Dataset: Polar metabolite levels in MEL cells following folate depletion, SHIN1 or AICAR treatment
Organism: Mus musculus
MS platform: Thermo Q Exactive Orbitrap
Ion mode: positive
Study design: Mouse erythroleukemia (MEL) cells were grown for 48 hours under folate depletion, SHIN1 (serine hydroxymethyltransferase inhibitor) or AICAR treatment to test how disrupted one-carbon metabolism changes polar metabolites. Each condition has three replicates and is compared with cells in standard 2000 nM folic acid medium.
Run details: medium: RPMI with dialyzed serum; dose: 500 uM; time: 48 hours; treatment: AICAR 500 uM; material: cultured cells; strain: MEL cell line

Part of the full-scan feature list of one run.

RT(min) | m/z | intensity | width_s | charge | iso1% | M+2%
9.50 | 186.040 | 2.9e5 | 25 | - | - | -
9.50 | 446.187 | 2.8e5 | 14 | 1 | 9 | -
9.50 | 176.103 | 2.7e5 | 21 | - | - | -
9.50 | 139.087 | 2.6e5 | 16 | - | - | -
9.50 | 285.071 | 2.5e5 | 11 | - | - | -
9.50 | 198.089 | 2.5e5 | 14 | - | - | -
9.50 | 125.076 | 2.4e5 | 11 | - | - | -
9.50 | 118.066 | 2.4e5 | 23 | - | - | -
9.52 | 321.093 | 7.3e5 | 14 | 1 | 16 | -
9.52 | 304.114 | 3.4e5 | 9 | - | - | -
9.52 | 339.345 | 3.2e5 | 22 | - | - | -
9.54 | 166.071 | 2.0e6 | 16 | 1 | 5 | -
9.54 | 239.139 | 1.7e6 | 21 | 1 | 12 | -
9.54 | 172.061 | 1.6e6 | 11 | - | - | -
9.54 | 180.087 | 1.2e6 | 16 | - | - | -
9.54 | 174.040 | 1.2e6 | 16 | - | - | -
9.54 | 144.066 | 7.0e5 | 16 | - | - | -
9.54 | 361.086 | 6.3e5 | 13 | - | - | -
9.54 | 134.045 | 5.7e5 | 11 | - | - | -
9.54 | 212.053 | 4.0e5 | 9 | - | - | -
9.54 | 226.180 | 3.8e5 | 21 | - | - | -
9.54 | 203.067 | 3.0e5 | 14 | - | - | -
9.54 | 194.118 | 2.9e5 | 39 | - | - | -
9.54 | 247.093 | 2.8e5 | 18 | - | - | -
9.54 | 293.098 | 2.6e5 | 14 | - | - | -
9.54 | 163.072 | 2.4e5 | 21 | - | - | -
9.55 | 263.087 | 1.0e6 | 11 | - | - | -
9.55 | 306.082 | 3.8e5 | 17 | 1 | 7 | -
9.55 | 264.072 | 2.5e5 | 11 | - | - | -
9.57 | 338.342 | 1.4e6 | 19 | - | - | -
9.57 | 191.067 | 1.3e6 | 14 | - | - | -
9.57 | 339.104 | 1.3e6 | 13 | 1 | 11 | 1
9.57 | 86.060 | 8.8e5 | 16 | - | - | -
9.57 | 276.196 | 7.4e5 | 22 | 1 | 21 | -
9.57 | 366.097 | 7.3e5 | 9 | 1 | 14 | -
9.57 | 231.983 | 7.0e5 | 11 | - | - | -
9.57 | 228.196 | 6.9e5 | 25 | 1 | 15 | -
9.57 | 87.044 | 6.6e5 | 11 | - | - | -
9.57 | 361.172 | 5.0e5 | 10 | 1 | 16 | -
9.57 | 245.077 | 4.4e5 | 18 | - | - | -
9.57 | 668.123 | 4.4e5 | 14 | - | - | -
9.57 | 159.998 | 4.2e5 | 11 | - | - | -
9.57 | 294.082 | 4.1e5 | 17 | 1 | 4 | -
9.57 | 440.977 | 4.0e5 | 9 | 1 | 7 | -
9.57 | 305.098 | 3.6e5 | 13 | 1 | 6 | -
9.57 | 292.042 | 3.3e5 | 10 | 1 | 7 | 19
9.57 | 272.088 | 3.3e5 | 8 | - | - | -
9.57 | 217.082 | 3.2e5 | 14 | - | - | -
9.57 | 248.077 | 2.6e5 | 14 | - | - | -
9.59 | 290.087 | 5.4e5 | 8 | - | - | -
9.59 | 348.090 | 4.6e5 | 11 | 1 | 14 | -
9.61 | 219.098 | 2.1e6 | 16 | - | - | -
9.61 | 276.119 | 1.7e6 | 9 | 1 | 12 | -
9.61 | 326.108 | 1.2e6 | 10 | 1 | 13 | -
9.61 | 267.098 | 1.0e6 | 10 | - | - | -
9.61 | 203.114 | 6.3e5 | 11 | - | - | -
9.61 | 267.082 | 4.4e5 | 9 | - | - | -
9.61 | 238.092 | 4.3e5 | 18 | - | - | -
9.61 | 152.072 | 4.2e5 | 11 | - | - | -
9.61 | 279.159 | 3.9e5 | 25 | - | - | -
9.61 | 201.051 | 3.7e5 | 11 | - | - | -
9.61 | 173.056 | 3.1e5 | 11 | - | - | -
9.61 | 192.062 | 3.0e5 | 9 | - | - | -
9.61 | 167.083 | 2.9e5 | 11 | - | - | -
9.61 | 175.035 | 2.8e5 | 11 | - | - | -
9.61 | 395.093 | 2.7e5 | 15 | 1 | 9 | -
9.61 | 291.082 | 2.4e5 | 16 | 1 | 5 | -
9.65 | 229.082 | 1.3e6 | 11 | - | - | -
9.65 | 374.131 | 9.8e5 | 8 | 1 | 8 | -
9.65 | 150.076 | 5.0e5 | 11 | - | - | -
9.65 | 128.107 | 4.8e5 | 46 | - | - | -
9.65 | 333.177 | 3.6e5 | 9 | 1 | 7 | -
9.65 | 338.120 | 2.8e5 | 8 | - | - | -
9.65 | 391.194 | 2.8e5 | 10 | - | - | -
9.65 | 266.123 | 2.4e5 | 13 | - | - | -
9.67 | 304.118 | 2.5e5 | 8 | - | - | -
9.69 | 110.057 | 1.9e6 | 14 | - | - | -
9.69 | 250.093 | 1.8e6 | 8 | 1 | 9 | -
9.69 | 157.170 | 1.2e6 | 27 | - | - | -
9.69 | 504.126 | 1.1e6 | 9 | 1 | 14 | 2
9.69 | 175.071 | 9.3e5 | 11 | - | - | -
9.69 | 228.090 | 7.8e5 | 25 | - | - | -
9.69 | 252.073 | 7.6e5 | 8 | - | - | -
9.69 | 330.073 | 7.0e5 | 10 | 1 | 20 | -
9.69 | 319.223 | 5.7e5 | 13 | 1 | 23 | -
9.69 | 234.077 | 4.8e5 | 11 | - | - | -
9.69 | 79.043 | 4.4e5 | 9 | - | - | -
9.69 | 427.151 | 3.7e5 | 7 | - | - | -
9.69 | 309.129 | 3.5e5 | 11 | - | - | -
9.69 | 154.044 | 3.3e5 | 21 | - | - | -
9.69 | 260.027 | 3.2e5 | 9 | - | - | -
9.69 | 306.075 | 3.0e5 | 8 | 1 | 7 | -
9.69 | 391.182 | 2.8e5 | 7 | - | - | -
9.69 | 210.080 | 2.7e5 | 7 | - | - | -
9.69 | 320.061 | 2.4e5 | 15 | - | - | -
9.73 | 146.165 | 1.9e6 | 18 | - | - | -
9.73 | 148.053 | 1.5e6 | 14 | - | - | -
9.73 | 198.053 | 1.4e6 | 14 | - | - | -
9.73 | 170.042 | 1.2e6 | 9 | - | - | -
9.73 | 320.037 | 6.4e5 | 9 | - | - | -
